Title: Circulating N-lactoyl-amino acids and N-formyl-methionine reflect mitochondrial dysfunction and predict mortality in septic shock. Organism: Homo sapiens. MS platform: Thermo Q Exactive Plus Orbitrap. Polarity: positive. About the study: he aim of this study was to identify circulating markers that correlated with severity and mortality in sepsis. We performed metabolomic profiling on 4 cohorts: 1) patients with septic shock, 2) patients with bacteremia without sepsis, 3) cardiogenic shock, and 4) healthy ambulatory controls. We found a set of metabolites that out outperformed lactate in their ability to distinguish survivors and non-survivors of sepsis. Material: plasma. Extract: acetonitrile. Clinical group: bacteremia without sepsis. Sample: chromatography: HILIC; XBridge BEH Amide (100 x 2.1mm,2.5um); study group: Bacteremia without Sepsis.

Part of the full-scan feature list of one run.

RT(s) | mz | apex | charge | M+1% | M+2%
305 | 187.079 | 8.2e4 | - | - | -
306 | 136.076 | 9.0e5 | - | - | -
306 | 165.055 | 7.9e5 | 1 | 12 | -
306 | 158.067 | 6.4e5 | - | - | -
306 | 391.102 | 5.5e5 | - | - | -
306 | 161.129 | 3.4e5 | - | - | -
306 | 174.087 | 3.4e5 | - | - | -
306 | 116.030 | 2.9e5 | - | - | -
306 | 264.570 | 2.6e5 | - | - | -
306 | 144.982 | 2.3e5 | - | - | -
306 | 482.135 | 2.2e5 | - | - | -
306 | 261.088 | 2.1e5 | - | - | -
306 | 169.058 | 2.0e5 | - | - | -
306 | 103.050 | 2.0e5 | - | - | -
306 | 305.082 | 1.8e5 | - | - | -
306 | 648.335 | 1.8e5 | - | - | -
306 | 232.554 | 1.7e5 | - | - | -
306 | 145.108 | 1.6e5 | - | - | -
306 | 247.060 | 1.6e5 | - | - | -
306 | 174.124 | 1.3e5 | - | - | -
306 | 176.952 | 1.3e5 | - | - | -
306 | 215.984 | 1.2e5 | - | - | -
306 | 254.066 | 1.2e5 | - | - | -
306 | 384.155 | 9.0e4 | - | - | -
306 | 230.140 | 5.4e4 | - | - | -
306 | 295.158 | 5.2e4 | - | - | -
307 | 123.044 | 2.8e5 | - | - | -
307 | 86.060 | 1.9e5 | - | - | -
307 | 139.988 | 1.9e5 | - | - | -
307 | 110.071 | 1.5e5 | - | - | -
307 | 196.082 | 9.8e4 | - | - | -
308 | 89.042 | 6.9e5 | - | - | -
308 | 241.129 | 2.3e5 | - | - | -
308 | 150.077 | 2.0e5 | - | - | -
308 | 133.061 | 1.8e5 | - | - | -
308 | 186.076 | 1.1e5 | - | - | -
308 | 178.949 | 5.3e4 | - | - | -
310 | 481.132 | 6.8e5 | - | - | -
310 | 116.067 | 6.8e5 | - | - | -
310 | 150.058 | 6.2e5 | - | - | -
310 | 164.074 | 4.9e5 | - | - | -
310 | 245.150 | 4.3e5 | - | - | -
310 | 177.033 | 2.9e5 | - | - | -
310 | 115.050 | 2.3e5 | - | - | -
310 | 205.097 | 2.3e5 | - | - | -
310 | 454.601 | 1.9e5 | - | - | -
310 | 112.018 | 1.4e5 | - | - | -
310 | 197.054 | 1.3e5 | - | - | -
310 | 184.133 | 1.3e5 | - | - | -
310 | 126.055 | 1.1e5 | - | - | -
310 | 224.095 | 1.0e5 | - | - | -
310 | 408.180 | 9.9e4 | - | - | -
310 | 334.093 | 9.4e4 | - | - | -
310 | 224.113 | 8.7e4 | - | - | -
310 | 137.079 | 8.5e4 | - | - | -
310 | 386.146 | 7.9e4 | - | - | -
310 | 210.110 | 7.8e4 | - | - | -
310 | 133.097 | 7.7e4 | - | - | -
310 | 180.539 | 7.3e4 | - | - | -
310 | 172.957 | 7.1e4 | - | - | -
310 | 217.118 | 6.2e4 | - | - | -
310 | 134.045 | 6.0e4 | - | - | -
310 | 267.031 | 5.1e4 | - | - | -
310 | 115.087 | 4.8e4 | - | - | -
310 | 112.051 | 4.8e4 | - | - | -
310 | 138.066 | 4.3e4 | - | - | -
310 | 285.097 | 4.1e4 | - | - | -
311 | 145.050 | 8.7e5 | 1 | 9 | 60
311 | 241.070 | 8.6e5 | 2 | 26 | -
311 | 370.064 | 6.3e5 | - | - | -
311 | 162.076 | 5.6e5 | - | - | -
311 | 166.086 | 5.6e5 | 1 | 10 | -
311 | 151.070 | 5.5e5 | - | - | -
311 | 163.060 | 4.7e5 | - | - | -
311 | 183.085 | 4.7e5 | - | - | -
311 | 97.029 | 4.7e5 | - | - | -
311 | 127.039 | 4.5e5 | - | - | -
311 | 168.096 | 4.2e5 | - | - | -
311 | 156.077 | 3.8e5 | - | - | -
311 | 130.050 | 3.7e5 | - | - | -
311 | 102.045 | 3.6e5 | - | - | -
311 | 111.020 | 3.4e5 | - | - | -
311 | 469.973 | 3.4e5 | - | - | -
311 | 517.063 | 3.3e5 | - | - | -
311 | 169.080 | 3.2e5 | - | - | -
311 | 203.114 | 3.2e5 | - | - | -
311 | 174.957 | 3.0e5 | - | - | -
311 | 133.059 | 2.6e5 | - | - | -
311 | 120.081 | 2.4e5 | - | - | -
311 | 239.106 | 2.3e5 | - | - | -
311 | 144.066 | 2.2e5 | - | - | -
311 | 339.038 | 2.0e5 | - | - | -
311 | 133.032 | 1.9e5 | - | - | -
311 | 365.105 | 1.9e5 | - | - | -
311 | 109.029 | 1.8e5 | - | - | -
311 | 119.049 | 1.6e5 | - | - | -
311 | 246.145 | 1.6e5 | - | - | -
311 | 111.056 | 1.5e5 | - | - | -
311 | 337.143 | 1.5e5 | - | - | -
311 | 185.103 | 1.4e5 | - | - | -
311 | 371.125 | 1.4e5 | - | - | -
311 | 519.101 | 1.3e5 | - | - | -
311 | 392.166 | 1.3e5 | - | - | -
311 | 415.133 | 1.2e5 | - | - | -
311 | 160.060 | 1.1e5 | - | - | -
311 | 115.049 | 9.8e4 | - | - | -
311 | 340.113 | 9.2e4 | - | - | -
311 | 242.067 | 8.9e4 | - | - | -
311 | 195.121 | 8.5e4 | - | - | -
311 | 201.044 | 8.4e4 | - | - | -
311 | 99.044 | 7.6e4 | - | - | -
311 | 106.050 | 7.4e4 | - | - | -
311 | 76.039 | 7.2e4 | - | - | -
311 | 123.055 | 7.0e4 | - | - | -
311 | 131.534 | 6.7e4 | - | - | -
311 | 81.034 | 6.3e4 | - | - | -
311 | 72.044 | 6.1e4 | - | - | -
311 | 206.122 | 5.1e4 | - | - | -
311 | 119.085 | 5.0e4 | - | - | -
311 | 141.041 | 4.7e4 | - | - | -
311 | 279.159 | 4.7e4 | - | - | -
311 | 197.001 | 4.4e4 | - | - | -
311 | 246.063 | 4.3e4 | - | - | -
311 | 346.009 | 4.2e4 | - | - | -
312 | 317.056 | 6.2e5 | 1 | 10 | -
312 | 147.076 | 5.1e5 | - | - | -
312 | 174.113 | 4.7e5 | - | - | -
312 | 436.036 | 3.1e5 | - | - | -
312 | 403.142 | 2.9e5 | - | - | -
312 | 160.025 | 1.6e5 | - | - | -
312 | 146.980 | 1.3e5 | - | - | -
312 | 281.164 | 1.3e5 | - | - | -
312 | 188.092 | 1.2e5 | - | - | -
312 | 150.086 | 1.2e5 | - | - | -
312 | 209.175 | 1.1e5 | - | - | -
312 | 161.023 | 1.0e5 | - | - | -
312 | 203.035 | 1.0e5 | - | - | -
312 | 178.071 | 9.7e4 | - | - | -
312 | 409.112 | 9.2e4 | - | - | -
312 | 209.030 | 7.9e4 | - | - | -
312 | 525.121 | 7.8e4 | - | - | -
312 | 115.964 | 6.2e4 | - | - | -
312 | 217.980 | 6.1e4 | - | - | -
312 | 196.096 | 5.1e4 | - | - | -
312 | 101.035 | 4.2e4 | - | - | -
312 | 87.055 | 3.6e4 | - | - | -
313 | 148.097 | 8.5e5 | 1 | 6 | -
313 | 120.066 | 8.4e5 | - | - | -
313 | 132.066 | 7.9e5 | - | - | -
313 | 80.050 | 6.0e5 | - | - | -
313 | 402.054 | 4.0e5 | 1 | 10 | -
313 | 277.090 | 3.5e5 | - | - | -
313 | 285.116 | 2.5e5 | - | - | -
313 | 74.060 | 2.4e5 | - | - | -
313 | 179.049 | 2.4e5 | - | - | -
313 | 421.151 | 1.6e5 | - | - | -
313 | 105.068 | 1.4e5 | - | - | -
313 | 203.102 | 1.4e5 | - | - | -
313 | 88.039 | 1.3e5 | - | - | -
313 | 547.103 | 1.3e5 | - | - | -
313 | 541.083 | 1.2e5 | - | - | -
313 | 293.086 | 8.9e4 | - | - | -
313 | 261.011 | 8.1e4 | - | - | -
313 | 199.181 | 7.1e4 | - | - | -
313 | 100.039 | 5.0e4 | - | - | -
313 | 201.485 | 4.6e4 | - | - | -
313 | 158.118 | 4.5e4 | - | - | -
313 | 159.113 | 4.2e4 | - | - | -
313 | 158.081 | 4.1e4 | - | - | -
314 | 201.031 | 9.3e5 | - | - | -
314 | 80.948 | 6.2e5 | - | - | -
314 | 194.118 | 5.7e5 | - | - | -
314 | 344.134 | 5.5e5 | - | - | -
314 | 184.095 | 4.4e5 | - | - | -
314 | 259.005 | 3.6e5 | - | - | -
314 | 142.086 | 3.4e5 | - | - | -
314 | 307.026 | 2.7e5 | - | - | -
314 | 344.207 | 2.5e5 | - | - | -
314 | 82.945 | 2.2e5 | - | - | -
314 | 215.139 | 1.9e5 | - | - | -
314 | 313.046 | 1.8e5 | - | - | -
314 | 85.040 | 1.8e5 | - | - | -
314 | 419.104 | 1.8e5 | - | - | -
314 | 190.107 | 1.6e5 | - | - | -
314 | 343.064 | 1.6e5 | - | - | -
314 | 501.198 | 1.4e5 | - | - | -
314 | 288.087 | 1.4e5 | - | - | -
314 | 386.124 | 1.4e5 | - | - | -
314 | 302.094 | 1.3e5 | - | - | -
314 | 263.056 | 1.3e5 | - | - | -
314 | 191.103 | 1.1e5 | - | - | -
314 | 289.072 | 9.6e4 | - | - | -
314 | 164.092 | 9.6e4 | - | - | -
314 | 261.077 | 7.1e4 | - | - | -
314 | 113.071 | 6.9e4 | - | - | -
314 | 225.207 | 6.1e4 | - | - | -
314 | 259.061 | 6.0e4 | - | - | -
314 | 243.134 | 5.7e4 | - | - | -
314 | 431.165 | 4.9e4 | - | - | -
314 | 180.102 | 4.8e4 | - | - | -
314 | 528.198 | 4.3e4 | - | - | -
314 | 115.095 | 4.2e4 | - | - | -
315 | 263.074 | 7.5e5 | 1 | 9 | -
315 | 268.052 | 6.4e5 | - | - | -
315 | 366.116 | 5.0e5 | - | - | -
315 | 350.154 | 4.3e5 | - | - | -
315 | 372.136 | 4.0e5 | - | - | -
315 | 270.958 | 2.1e5 | - | - | -
315 | 81.045 | 1.9e5 | - | - | -
315 | 128.954 | 1.7e5 | - | - | -
315 | 138.053 | 1.4e5 | - | - | -
315 | 208.089 | 1.4e5 | - | - | -
315 | 146.093 | 1.2e5 | - | - | -
315 | 169.058 | 9.1e4 | - | - | -
315 | 159.970 | 5.3e4 | - | - | -
315 | 122.072 | 3.7e4 | - | - | -
315 | 208.118 | 3.7e4 | - | - | -
317 | 128.071 | 8.2e5 | 1 | 7 | -
317 | 291.106 | 3.9e5 | - | - | -
317 | 132.077 | 2.1e5 | - | - | -
317 | 205.119 | 2.0e5 | - | - | -
317 | 268.073 | 8.2e4 | - | - | -
317 | 195.074 | 7.9e4 | - | - | -
317 | 155.043 | 5.9e4 | - | - | -
317 | 176.092 | 3.6e4 | - | - | -
317 | 213.160 | 3.2e4 | - | - | -
318 | 246.091 | 7.8e5 | - | - | -
318 | 114.091 | 5.8e5 | - | - | -
318 | 381.028 | 4.5e5 | - | - | -
318 | 191.018 | 4.5e5 | - | - | -
318 | 147.113 | 2.5e5 | - | - | -
318 | 334.138 | 1.7e5 | - | - | -
318 | 175.119 | 1.4e5 | - | - | -
318 | 324.115 | 1.1e5 | - | - | -
318 | 349.073 | 1.0e5 | - | - | -
318 | 194.102 | 9.6e4 | - | - | -
318 | 413.096 | 9.3e4 | - | - | -
318 | 355.094 | 6.3e4 | - | - | -
318 | 245.161 | 5.4e4 | - | - | -
318 | 227.139 | 5.1e4 | - | - | -
318 | 110.060 | 4.9e4 | - | - | -
318 | 281.030 | 4.3e4 | - | - | -
318 | 507.066 | 3.9e4 | - | - | -
318 | 111.092 | 3.8e4 | - | - | -
318 | 142.061 | 3.6e4 | - | - | -
318 | 228.232 | 3.3e4 | - | - | -
318 | 412.013 | 3.3e4 | - | - | -
318 | 217.107 | 3.2e4 | - | - | -
319 | 213.000 | 8.9e5 | 1 | 5 | -
319 | 417.198 | 5.3e5 | - | - | -
319 | 295.129 | 3.7e5 | - | - | -
319 | 102.055 | 3.5e5 | - | - | -
319 | 396.039 | 3.4e5 | 1 | 10 | -
319 | 202.069 | 3.2e5 | - | - | -
319 | 75.055 | 2.8e5 | - | - | -
319 | 403.010 | 2.6e5 | - | - | -
319 | 254.026 | 1.0e5 | - | - | -
319 | 173.129 | 4.3e4 | - | - | -
319 | 287.050 | 3.2e4 | - | - | -
319 | 327.008 | 3.0e4 | - | - | -
320 | 277.090 | 5.4e5 | - | - | -
320 | 131.118 | 5.4e5 | 1 | 7 | -
320 | 234.981 | 1.5e5 | - | - | -
320 | 125.071 | 1.4e5 | - | - | -
320 | 175.144 | 8.5e4 | - | - | -
320 | 136.062 | 3.2e4 | - | - | -
321 | 119.073 | 6.5e5 | - | - | -
321 | 117.066 | 5.6e5 | - | - | -
321 | 93.065 | 4.3e5 | - | - | -
321 | 128.954 | 4.2e5 | - | - | -
321 | 159.077 | 3.7e5 | - | - | -
321 | 131.082 | 2.8e5 | - | - | -
321 | 249.037 | 2.1e5 | - | - | -
321 | 228.974 | 1.9e5 | - | - | -
321 | 227.045 | 1.8e5 | - | - | -
321 | 224.044 | 1.6e5 | - | - | -
321 | 104.992 | 1.4e5 | - | - | -
321 | 218.043 | 1.2e5 | - | - | -
321 | 279.048 | 8.8e4 | - | - | -
321 | 230.186 | 8.0e4 | - | - | -
321 | 97.076 | 5.0e4 | - | - | -
321 | 187.144 | 5.0e4 | - | - | -
321 | 88.022 | 3.5e4 | - | - | -
323 | 160.097 | 4.0e5 | - | - | -
323 | 375.098 | 2.3e5 | - | - | -
323 | 446.136 | 1.1e5 | - | - | -
323 | 192.102 | 9.0e4 | - | - | -
323 | 200.128 | 4.2e4 | - | - | -
324 | 185.999 | 3.8e5 | - | - | -
324 | 78.956 | 2.6e5 | - | - | -
324 | 476.744 | 2.5e5 | - | - | -
324 | 378.786 | 1.7e5 | - | - | -
324 | 370.754 | 1.6e5 | - | - | -
324 | 285.060 | 1.3e5 | - | - | -
324 | 281.090 | 7.6e4 | - | - | -
325 | 204.042 | 6.1e5 | - | - | -
325 | 376.788 | 4.9e5 | - | - | -
325 | 120.966 | 4.6e5 | - | - | -
325 | 179.982 | 4.0e5 | - | - | -
325 | 169.961 | 3.3e5 | - | - | -
325 | 200.068 | 2.6e5 | - | - | -
325 | 232.074 | 1.8e5 | - | - | -
325 | 267.111 | 1.6e5 | - | - | -
325 | 338.832 | 1.2e5 | - | - | -
325 | 191.982 | 1.2e5 | - | - | -
325 | 314.845 | 9.8e4 | - | - | -
326 | 472.785 | 9.6e5 | - | - | -
326 | 184.074 | 6.8e5 | - | - | -
326 | 256.982 | 6.3e5 | - | - | -
326 | 263.003 | 5.6e5 | - | - | -
326 | 474.784 | 4.6e5 | - | - | -
326 | 166.951 | 3.9e5 | - | - | -
326 | 356.855 | 3.0e5 | - | - | -
326 | 526.773 | 2.1e5 | - | - | -
326 | 430.795 | 2.1e5 | - | - | -
326 | 138.932 | 2.1e5 | - | - | -
326 | 964.660 | 2.0e5 | - | - | -
326 | 454.832 | 1.8e5 | - | - | -
326 | 258.981 | 1.1e5 | - | - | -
326 | 634.740 | 1.1e5 | - | - | -
326 | 552.809 | 9.5e4 | - | - | -
326 | 276.868 | 9.2e4 | - | - | -
326 | 456.830 | 7.9e4 | - | - | -
326 | 574.720 | 7.6e4 | - | - | -
327 | 318.879 | 9.6e5 | - | - | -
327 | 584.815 | 7.9e5 | - | - | -
327 | 630.782 | 6.7e5 | 1 | 13 | 59
327 | 194.905 | 6.5e5 | - | - | -
327 | 336.872 | 6.3e5 | - | - | -
327 | 388.860 | 6.1e5 | - | - | -
327 | 532.806 | 5.7e5 | - | - | -
327 | 220.902 | 5.7e5 | - | - | -
327 | 512.874 | 5.3e5 | - | - | -
327 | 766.713 | 5.1e5 | - | - | -
327 | 428.795 | 5.0e5 | - | - | -
327 | 570.762 | 4.6e5 | - | - | -
327 | 804.672 | 4.5e5 | 1 | 55 | 95
327 | 715.748 | 4.3e5 | - | - | -
327 | 376.806 | 4.2e5 | - | - | -
327 | 608.718 | 4.1e5 | - | - | -
327 | 432.851 | 4.0e5 | - | - | -
327 | 610.851 | 3.7e5 | - | - | -
327 | 214.084 | 3.5e5 | - | - | -
327 | 320.877 | 3.5e5 | - | - | -
327 | 84.911 | 3.5e5 | - | - | -
327 | 736.714 | 3.4e5 | 1 | 69 | -
327 | 624.749 | 3.3e5 | - | - | -
327 | 638.737 | 3.2e5 | - | - | -
327 | 706.696 | 3.0e5 | - | - | -
327 | 138.933 | 3.0e5 | - | - | -
327 | 474.803 | 3.0e5 | - | - | -
327 | 416.895 | 2.9e5 | - | - | -
327 | 109.917 | 2.6e5 | - | - | -
327 | 514.872 | 2.6e5 | - | - | -
327 | 686.728 | 2.5e5 | - | - | -
327 | 883.680 | 2.5e5 | - | - | -
327 | 572.761 | 2.3e5 | - | - | -
327 | 236.903 | 2.3e5 | - | - | -
327 | 708.694 | 2.1e5 | - | - | -
327 | 534.786 | 2.1e5 | - | - | -
327 | 610.717 | 2.1e5 | - | - | -
327 | 114.893 | 2.1e5 | - | - | -
327 | 534.805 | 1.9e5 | - | - | -
327 | 86.909 | 1.8e5 | - | - | -
327 | 416.855 | 1.7e5 | - | - | -
327 | 902.648 | 1.7e5 | - | - | -
327 | 83.222 | 1.7e5 | - | - | -
327 | 434.849 | 1.7e5 | - | - | -
327 | 668.259 | 1.6e5 | - | - | -
327 | 180.878 | 1.6e5 | - | - | -
327 | 124.923 | 1.5e5 | - | - | -
327 | 632.802 | 1.5e5 | - | - | -
327 | 722.725 | 1.5e5 | - | - | -
327 | 728.759 | 1.4e5 | - | - | -
327 | 222.900 | 1.4e5 | - | - | -
327 | 534.824 | 1.4e5 | - | - | -
327 | 178.865 | 1.3e5 | - | - | -
327 | 308.850 | 1.2e5 | - | - | -
327 | 123.920 | 1.0e5 | - | - | -
327 | 574.740 | 1.0e5 | - | - | -
327 | 351.099 | 8.7e4 | - | - | -
329 | 960.691 | 8.5e5 | 1 | 27 | 71
329 | 112.896 | 5.9e5 | - | - | -
329 | 668.737 | 5.3e5 | 1 | 39 | 94
329 | 920.756 | 4.7e5 | - | - | -
329 | 716.746 | 4.5e5 | 1 | 57 | -
329 | 294.880 | 4.5e5 | - | - | -
329 | 376.825 | 4.3e5 | - | - | -
329 | 687.727 | 4.0e5 | 1 | 63 | -
329 | 617.772 | 4.0e5 | - | - | -
329 | 768.717 | 3.9e5 | - | - | -
329 | 586.813 | 3.8e5 | - | - | -
329 | 922.755 | 3.7e5 | - | - | -
329 | 785.702 | 3.5e5 | 1 | 66 | -
329 | 728.800 | 3.4e5 | - | - | -
329 | 735.716 | 3.3e5 | - | - | -
329 | 588.751 | 3.1e5 | - | - | -
329 | 670.758 | 3.1e5 | - | - | -
329 | 618.771 | 3.0e5 | 1 | 61 | -
329 | 637.739 | 2.9e5 | - | - | -
